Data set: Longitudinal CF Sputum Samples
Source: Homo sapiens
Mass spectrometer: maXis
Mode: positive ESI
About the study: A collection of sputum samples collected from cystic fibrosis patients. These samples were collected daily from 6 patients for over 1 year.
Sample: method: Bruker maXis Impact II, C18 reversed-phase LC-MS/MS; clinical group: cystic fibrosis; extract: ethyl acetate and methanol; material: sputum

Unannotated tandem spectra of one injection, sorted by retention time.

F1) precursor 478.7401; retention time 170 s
peak 70.0595 I=12.7; peak 84.0401 I=26.8; peak 110.0671 I=100.0; peak 129.0623 I=18.8; peak 167.0894 I=18.4; peak 185.1019 I=30.3; peak 195.1124 I=14.7; peak 213.1234 I=59.7; peak 252.1100 I=13.3; peak 254.1603 I=51.4; peak 369.2275 I=13.0; peak 463.2057 I=18.2; peak 466.2776 I=60.5; peak 467.2817 I=21.3

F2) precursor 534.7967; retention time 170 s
peak 70.0605 I=29.4; peak 98.0562 I=17.2; peak 126.0505 I=31.9; peak 127.0827 I=74.5; peak 129.0989 I=19.4; peak 155.0793 I=100.0; peak 195.1117 I=27.0; peak 244.1292 I=37.5; peak 252.1346 I=23.9; peak 283.1759 I=35.2; peak 360.7061 I=13.3; peak 380.2306 I=64.6; peak 381.2310 I=13.2; peak 477.2825 I=21.8

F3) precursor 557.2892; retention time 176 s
peak 70.0599 I=60.1; peak 126.0509 I=19.4; peak 129.0990 I=41.2; peak 147.0736 I=25.7; peak 155.0794 I=25.0; peak 183.0746 I=29.3; peak 195.1126 I=25.1; peak 226.1165 I=43.5; peak 244.1278 I=80.3; peak 266.1123 I=100.0; peak 267.1176 I=19.2; peak 376.2118 I=28.2; peak 411.2335 I=29.6; peak 508.2896 I=39.8

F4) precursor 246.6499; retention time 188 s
peak 70.0605 I=7.2; peak 75.0517 I=7.6; peak 86.0913 I=100.0; peak 87.0951 I=10.3; peak 112.0831 I=9.4; peak 115.0831 I=15.2; peak 116.0676 I=7.9; peak 120.0763 I=19.4; peak 140.0798 I=8.8; peak 172.1070 I=7.2; peak 175.1158 I=6.6; peak 197.1005 I=15.4; peak 232.1390 I=42.1; peak 233.1406 I=6.4

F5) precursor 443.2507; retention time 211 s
peak 70.0599 I=21.0; peak 72.0754 I=7.4; peak 84.0787 I=5.5; peak 120.0805 I=8.7; peak 127.0848 I=4.5; peak 140.0652 I=4.5; peak 142.0827 I=16.1; peak 187.1055 I=33.8; peak 188.1082 I=5.2; peak 229.1547 I=100.0; peak 230.1573 I=14.8

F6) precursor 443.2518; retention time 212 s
peak 70.0599 I=21.6; peak 71.0647 I=2.6; peak 72.0753 I=2.2; peak 86.0923 I=2.2; peak 98.0206 I=3.0; peak 120.0767 I=5.8; peak 127.0817 I=4.5; peak 142.0809 I=3.6; peak 185.0885 I=3.2; peak 187.1070 I=31.1; peak 188.1078 I=2.3; peak 197.1269 I=2.5; peak 229.1539 I=100.0; peak 230.1573 I=9.4

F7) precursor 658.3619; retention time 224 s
peak 70.0601 I=37.6; peak 233.1275 I=20.2; peak 279.1333 I=100.0; peak 280.1352 I=15.5; peak 309.6906 I=19.8; peak 324.2012 I=15.6; peak 338.2021 I=82.4; peak 338.7047 I=29.0; peak 368.2036 I=21.3; peak 386.7289 I=59.4; peak 387.2300 I=27.5; peak 435.2546 I=25.4; peak 481.2874 I=26.5; peak 578.3433 I=17.6

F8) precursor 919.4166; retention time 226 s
peak 86.0913 I=8.2; peak 304.1658 I=10.2; peak 416.1751 I=5.3; peak 433.2072 I=10.3; peak 454.9489 I=5.3; peak 487.2148 I=5.9; peak 495.1949 I=4.9; peak 565.9573 I=5.7; peak 677.9825 I=18.1; peak 789.9911 I=31.4; peak 790.9863 I=9.8; peak 919.4174 I=100.0

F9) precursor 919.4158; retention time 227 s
peak 175.1188 I=7.2; peak 304.1654 I=9.4; peak 372.1903 I=5.8; peak 433.1996 I=13.1; peak 565.9708 I=14.1; peak 677.9781 I=11.1; peak 789.9865 I=24.5; peak 790.9972 I=5.8; peak 919.4176 I=100.0

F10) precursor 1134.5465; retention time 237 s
peak 226.1169 I=48.0; peak 258.1114 I=17.0; peak 279.1350 I=51.2; peak 355.1617 I=11.9; peak 374.2085 I=14.7; peak 450.2369 I=22.1; peak 468.2483 I=16.9; peak 504.2475 I=100.0; peak 505.2498 I=31.7; peak 603.3108 I=9.6; peak 631.3090 I=29.0; peak 667.3150 I=16.8; peak 877.4435 I=21.0; peak 878.4632 I=15.5

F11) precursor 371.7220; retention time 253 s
peak 70.0594 I=29.4; peak 72.0770 I=11.0; peak 86.0926 I=30.5; peak 88.0356 I=7.6; peak 106.0446 I=13.8; peak 127.0826 I=20.3; peak 142.0818 I=18.2; peak 183.1479 I=82.8; peak 185.1656 I=13.7; peak 187.1068 I=100.0; peak 211.1422 I=77.3; peak 215.1043 I=21.9; peak 310.2118 I=15.4; peak 312.1554 I=22.6

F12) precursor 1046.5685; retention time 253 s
peak 195.1098 I=12.5; peak 318.1788 I=9.2; peak 438.2398 I=36.7; peak 484.2907 I=10.5; peak 512.2852 I=22.2; peak 535.2874 I=72.5; peak 536.2908 I=13.1; peak 609.3425 I=14.4; peak 632.3398 I=49.0; peak 633.3378 I=15.1; peak 729.3949 I=100.0; peak 730.3978 I=38.1; peak 876.4586 I=10.9; peak 1046.5616 I=25.1

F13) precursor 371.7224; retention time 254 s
peak 70.0598 I=7.4; peak 72.0758 I=13.3; peak 86.0912 I=32.8; peak 106.0443 I=23.4; peak 127.0849 I=15.2; peak 142.0847 I=18.0; peak 183.1480 I=100.0; peak 185.1640 I=9.2; peak 187.1068 I=82.3; peak 211.1429 I=81.7; peak 212.1467 I=6.9; peak 215.1028 I=11.2; peak 310.2110 I=8.5; peak 312.1560 I=22.8

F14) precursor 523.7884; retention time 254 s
peak 70.0597 I=34.4; peak 116.0663 I=35.5; peak 120.0779 I=100.0; peak 126.0506 I=21.1; peak 143.1158 I=34.6; peak 171.1101 I=20.5; peak 195.1122 I=35.9; peak 226.1183 I=23.4; peak 318.1788 I=12.7; peak 323.1710 I=14.9; peak 341.1826 I=15.5; peak 389.2169 I=14.1; peak 438.2358 I=37.1; peak 439.2379 I=26.1

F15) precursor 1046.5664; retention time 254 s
peak 318.1826 I=13.2; peak 415.2339 I=16.7; peak 438.2368 I=37.7; peak 512.2870 I=15.5; peak 513.2913 I=10.7; peak 535.2874 I=65.7; peak 536.2908 I=13.2; peak 609.3432 I=17.2; peak 632.3442 I=48.5; peak 633.3457 I=19.5; peak 729.3965 I=100.0; peak 730.3981 I=47.6; peak 876.4550 I=11.4; peak 1046.5641 I=27.9

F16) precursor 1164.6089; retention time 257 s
peak 376.1914 I=10.8; peak 473.2423 I=20.3; peak 570.2887 I=25.5; peak 571.2974 I=9.5; peak 595.3246 I=8.1; peak 667.3488 I=79.8; peak 668.3497 I=39.3; peak 692.3789 I=8.7; peak 764.3986 I=19.1; peak 765.3990 I=8.4; peak 861.4492 I=100.0; peak 862.4574 I=42.3; peak 863.4759 I=14.3; peak 1164.6082 I=18.2

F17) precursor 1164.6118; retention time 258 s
peak 376.1885 I=12.2; peak 473.2390 I=35.4; peak 474.2396 I=10.9; peak 498.2773 I=13.3; peak 570.2921 I=33.6; peak 595.3257 I=8.7; peak 667.3463 I=93.5; peak 668.3492 I=37.1; peak 669.3506 I=8.6; peak 764.3989 I=23.1; peak 861.4500 I=100.0; peak 862.4527 I=42.7; peak 863.4544 I=14.7; peak 1164.6089 I=11.5

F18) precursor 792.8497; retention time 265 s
peak 70.0599 I=17.5; peak 86.0925 I=20.0; peak 110.0720 I=7.5; peak 187.1062 I=7.5; peak 199.0646 I=6.7; peak 216.0951 I=15.5; peak 229.1534 I=100.0; peak 230.1607 I=13.6; peak 245.0743 I=10.5; peak 409.1724 I=7.7; peak 455.1759 I=14.5; peak 456.1818 I=9.5; peak 584.2187 I=9.7; peak 699.2447 I=9.0

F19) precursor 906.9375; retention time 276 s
peak 70.0592 I=21.8; peak 136.0723 I=17.6; peak 169.1300 I=11.0; peak 199.1047 I=20.9; peak 227.1019 I=20.7; peak 229.1543 I=100.0; peak 230.1581 I=22.5; peak 244.1309 I=13.1; peak 318.1472 I=15.6; peak 355.1610 I=45.4; peak 357.2165 I=11.3; peak 389.1816 I=15.6; peak 446.2102 I=13.3; peak 583.3089 I=27.9

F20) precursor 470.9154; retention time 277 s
peak 70.0595 I=23.4; peak 86.0917 I=74.1; peak 110.0672 I=100.0; peak 120.0762 I=12.7; peak 132.0992 I=19.7; peak 136.0720 I=24.6; peak 152.0785 I=12.2; peak 166.0594 I=11.5; peak 197.1002 I=16.1; peak 207.1227 I=17.3; peak 208.0703 I=19.7; peak 225.0979 I=67.7; peak 235.1189 I=17.0; peak 372.1684 I=23.3

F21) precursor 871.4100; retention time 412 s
peak 123.0376 I=5.6; peak 137.0525 I=3.9; peak 255.1138 I=4.4; peak 387.2050 I=3.8; peak 437.0916 I=3.6; peak 437.1938 I=100.0; peak 438.1977 I=26.1; peak 453.1688 I=57.1; peak 454.1704 I=20.4; peak 455.1669 I=14.1; peak 455.2279 I=3.6; peak 456.2275 I=4.5; peak 457.2139 I=6.6; peak 479.2626 I=3.6

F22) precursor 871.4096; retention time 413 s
peak 137.0554 I=12.9; peak 195.1004 I=6.9; peak 251.1037 I=6.3; peak 253.1032 I=4.9; peak 255.1244 I=6.6; peak 437.1955 I=100.0; peak 438.1956 I=36.9; peak 439.2003 I=7.1; peak 453.1699 I=41.0; peak 453.2395 I=6.3; peak 454.1692 I=12.9; peak 455.2231 I=12.6; peak 457.2014 I=8.0; peak 459.2474 I=6.1

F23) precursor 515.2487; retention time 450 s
peak 86.0919 I=5.4; peak 104.1021 I=22.0; peak 123.0372 I=7.0; peak 123.0750 I=3.4; peak 124.9973 I=8.8; peak 135.1103 I=2.3; peak 137.0552 I=3.6; peak 181.0834 I=3.0; peak 184.0707 I=100.0; peak 193.0802 I=2.7; peak 195.1002 I=2.3; peak 337.2650 I=4.0; peak 502.3300 I=4.1

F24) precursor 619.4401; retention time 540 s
peak 123.0401 I=3.8; peak 123.0736 I=2.9; peak 197.0762 I=3.5; peak 209.0808 I=2.6; peak 237.1057 I=3.5; peak 267.1137 I=2.8; peak 311.1497 I=3.4; peak 327.1769 I=3.8; peak 329.1556 I=3.6; peak 377.1915 I=3.6; peak 475.9987 I=3.0; peak 539.9985 I=2.8; peak 619.4399 I=100.0

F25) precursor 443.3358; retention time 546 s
peak 113.0567 I=3.7; peak 123.0380 I=11.6; peak 123.0771 I=7.7; peak 197.0791 I=5.0; peak 251.1248 I=3.9; peak 443.3351 I=100.0

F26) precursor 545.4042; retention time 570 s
peak 121.0593 I=5.2; peak 121.0970 I=6.4; peak 123.0384 I=10.4; peak 179.1024 I=6.1; peak 197.0762 I=6.5; peak 209.0778 I=7.2; peak 249.1146 I=6.1; peak 285.1320 I=5.9; peak 543.3989 I=5.1; peak 545.4031 I=100.0

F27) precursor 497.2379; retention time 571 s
peak 89.0562 I=50.8; peak 121.0594 I=31.2; peak 123.0393 I=100.0; peak 133.0833 I=40.7; peak 163.1040 I=30.2; peak 179.0673 I=45.0; peak 181.0821 I=60.8; peak 193.0810 I=45.0; peak 223.0940 I=37.0; peak 283.1754 I=38.6; peak 322.3448 I=75.1

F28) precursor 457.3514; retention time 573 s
peak 123.0386 I=8.4; peak 137.0551 I=10.2; peak 181.0795 I=5.3; peak 183.0583 I=5.0; peak 197.0725 I=6.1; peak 251.1235 I=8.4; peak 267.1197 I=6.1; peak 457.3490 I=100.0

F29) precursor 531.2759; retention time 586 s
peak 91.0507 I=2.6; peak 97.0618 I=3.1; peak 107.0826 I=3.5; peak 113.0579 I=2.4; peak 119.0826 I=100.0; peak 120.0848 I=13.6; peak 123.0399 I=2.4; peak 123.0737 I=2.9; peak 133.0638 I=11.5; peak 135.0749 I=4.1; peak 137.0544 I=2.5; peak 207.1027 I=2.4; peak 255.1207 I=2.8; peak 263.1277 I=3.6

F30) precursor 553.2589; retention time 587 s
peak 109.0991 I=5.7; peak 119.0846 I=5.7; peak 123.0385 I=14.5; peak 123.0788 I=7.4; peak 181.0785 I=6.3; peak 193.0841 I=6.0; peak 209.0789 I=6.7; peak 251.1232 I=5.3; peak 265.1392 I=6.9; peak 277.1398 I=5.2; peak 295.1167 I=10.3; peak 295.1490 I=7.5; peak 419.1812 I=6.3; peak 553.2562 I=100.0
